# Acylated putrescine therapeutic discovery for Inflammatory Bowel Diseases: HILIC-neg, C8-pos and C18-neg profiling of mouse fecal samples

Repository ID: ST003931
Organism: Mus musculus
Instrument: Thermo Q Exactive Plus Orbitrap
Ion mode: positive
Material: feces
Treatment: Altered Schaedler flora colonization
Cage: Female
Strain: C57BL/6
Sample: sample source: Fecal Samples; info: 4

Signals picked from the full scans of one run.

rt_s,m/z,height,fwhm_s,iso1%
317,429.253,1.5e6,10,-
317,282.279,1.4e6,5,-
318,373.311,2.4e6,12,-
318,421.253,1.2e6,5,-
318,388.323,4.0e6,6,23
319,700.589,1.1e6,3,41
319,711.594,1.1e6,3,-
319,712.590,5.1e6,3,41
320,357.300,5.1e7,5,23
320,339.289,1.9e7,5,24
320,265.252,7.6e6,5,20
320,374.326,6.5e6,6,21
320,566.349,1.7e6,5,-
320,717.545,3.1e6,5,-
320,709.560,6.7e6,4,43
320,379.282,2.2e7,7,22
321,247.242,1.4e6,4,-
321,718.548,1.3e6,5,-
321,388.341,1.2e6,4,26
322,346.274,1.9e6,5,-
322,400.322,1.2e6,5,37
323,379.264,2.6e6,5,20
323,322.274,2.7e6,4,23
323,605.452,1.7e6,4,43
324,298.274,6.1e6,3,20
324,325.211,5.0e6,4,22
324,599.435,3.5e6,4,41
324,303.229,3.1e6,3,20
324,319.194,2.6e6,6,-
324,621.417,2.5e6,4,41
325,256.263,2.9e6,33,-
325,336.326,1.3e6,6,25
325,247.133,1.2e6,6,-
325,363.253,4.0e7,6,25
326,524.371,2.5e7,4,29
326,546.353,3.0e6,4,31
327,482.324,2.8e6,4,27
327,394.295,1.6e6,6,28
328,385.235,4.7e6,6,23
328,566.349,1.2e6,9,37
332,408.309,6.2e6,5,25
332,417.369,1.6e6,5,29
332,362.327,3.8e6,5,22
333,345.300,8.9e6,5,22
333,327.289,3.8e6,5,21
333,485.360,2.5e6,4,32
333,580.365,1.1e6,4,39
333,367.282,2.0e7,5,22
334,427.357,1.9e6,5,33
335,236.072,9.2e6,23,-
335,445.368,1.7e6,5,-
336,550.387,1.4e6,4,32
337,301.211,1.7e6,3,17
337,551.435,1.3e6,3,38
337,363.182,1.2e6,4,19
339,401.342,1.2e6,5,-
339,377.269,3.5e6,6,24
339,228.196,7.5e6,13,-
340,242.211,2.0e6,13,16
340,244.191,2.2e6,6,16
340,408.309,5.6e6,5,24
340,417.369,2.1e6,4,27
340,337.271,1.6e6,4,20
340,229.199,1.1e6,7,6
340,444.380,1.2e6,6,21
340,339.287,1.2e6,4,21
341,284.295,5.9e7,5,20
341,497.378,1.7e6,6,28
341,315.337,1.7e6,5,21
341,567.583,1.7e6,3,39
342,306.277,8.8e6,5,19
342,519.360,2.1e6,4,32
342,338.342,1.7e6,13,28
342,589.565,1.7e6,3,41
342,406.330,1.4e6,4,27
342,384.347,1.4e6,5,24
345,594.380,2.2e6,3,36
347,327.227,2.1e6,2,18
347,321.210,1.4e6,3,20
347,603.466,1.3e6,2,38
348,407.293,2.2e6,3,23
348,765.603,1.3e6,2,44
349,402.338,9.4e6,10,-
349,416.354,3.9e6,11,-
349,466.329,3.3e6,4,31
349,403.342,2.3e6,4,-
350,745.646,1.2e6,6,-
351,707.600,1.3e6,5,-
351,359.316,1.4e9,5,23
351,376.342,6.1e8,6,22
351,341.305,5.2e8,5,23
351,381.297,2.8e8,8,23
351,739.606,1.2e8,6,44
351,742.637,4.0e7,7,45
351,268.272,9.0e6,5,-
351,249.258,8.3e6,5,-
351,741.641,7.4e6,7,-
351,310.310,6.7e6,6,23
351,397.272,5.8e6,10,28
351,299.294,5.0e6,5,22
351,801.576,4.6e6,5,-
351,769.574,3.6e6,6,59
351,746.595,3.4e6,8,-
351,286.282,3.2e6,5,-
351,768.577,1.3e6,3,-
351,747.592,1.7e7,6,43
351,736.597,3.1e6,3,131
351,385.311,1.3e6,9,-
352,802.580,2.1e6,5,28
352,267.268,4.4e7,6,-
352,557.444,4.9e6,3,64
352,749.598,2.1e6,5,25
352,344.314,1.4e6,6,-
352,360.295,2.1e6,6,-
352,737.601,2.0e6,3,-
353,285.279,1.7e7,5,-
353,359.346,3.4e6,6,-
353,250.261,2.0e6,6,-
353,379.351,1.9e6,5,-
353,376.374,1.4e6,2,-
353,359.334,6.3e6,3,-
354,401.343,2.4e6,9,-
354,390.358,1.2e7,11,-
355,443.268,2.3e6,10,35
355,391.361,2.8e6,11,20
355,368.425,1.7e6,4,-
355,449.285,1.4e6,6,33
355,457.284,1.2e6,5,29
356,756.652,1.5e6,4,57
356,783.663,1.8e6,5,-
357,415.357,1.8e6,7,-
358,460.415,3.3e6,4,32
359,594.380,2.7e6,7,35
363,391.285,1.7e7,4,26
363,413.267,5.3e6,4,26
363,422.327,1.5e6,4,30
364,336.326,4.1e6,5,23
364,358.308,1.6e6,5,-
367,369.352,5.2e6,5,30
368,371.316,2.5e6,5,24
369,429.373,3.4e6,5,34
369,478.426,1.1e6,5,34
370,469.366,4.2e6,4,29
372,395.314,1.4e6,4,24
372,463.319,2.4e6,4,31
372,423.326,1.4e6,4,30
377,236.072,1.0e7,28,-
377,353.266,4.2e6,29,-
377,309.279,3.6e6,3,22
377,326.305,3.2e6,3,23
378,427.357,1.4e6,4,-
380,365.303,2.1e6,4,22
381,345.336,2.0e6,4,24
381,367.318,6.3e6,4,23
381,383.367,1.1e6,5,30
382,312.326,4.0e6,5,22
386,597.413,5.0e6,4,38
386,592.458,1.7e6,5,38
386,395.367,1.2e6,5,30
387,451.355,1.3e6,4,35
387,429.373,3.6e6,5,33
389,573.406,1.5e6,6,37
389,376.298,2.2e6,5,29
390,338.342,2.8e8,5,24
390,360.324,4.8e7,4,24
390,675.676,2.6e7,3,48
390,369.384,1.7e7,5,25
390,701.619,1.1e7,3,51
390,697.658,8.7e6,3,55
390,551.424,3.1e6,6,35
390,321.315,2.6e6,5,22
390,396.395,1.3e6,4,18
390,723.601,1.3e6,3,55
392,746.663,3.8e6,3,51
392,681.651,2.0e6,4,41
392,387.347,1.5e7,4,25
392,369.336,4.5e6,4,24
392,404.374,1.0e7,4,28
392,644.426,2.5e6,4,-
392,795.669,1.5e6,3,44
392,418.389,1.2e6,4,30
393,622.445,5.6e7,4,35
393,409.329,2.6e7,4,24
393,488.446,5.4e6,4,35
393,425.303,1.3e6,5,-
393,420.319,2.7e6,13,18
395,580.457,4.1e6,5,38
395,383.367,3.2e6,5,33
395,419.316,9.1e6,13,-
395,585.413,7.3e6,5,37
396,450.358,1.1e6,12,-
397,592.458,1.3e6,4,39
398,441.298,3.5e6,11,-
398,597.413,3.2e6,5,-
398,598.416,1.3e6,5,-
402,512.504,3.0e6,4,37
406,587.429,1.5e6,4,38
409,397.383,9.9e6,5,31
409,568.428,1.5e6,10,-
409,599.428,2.3e7,6,40
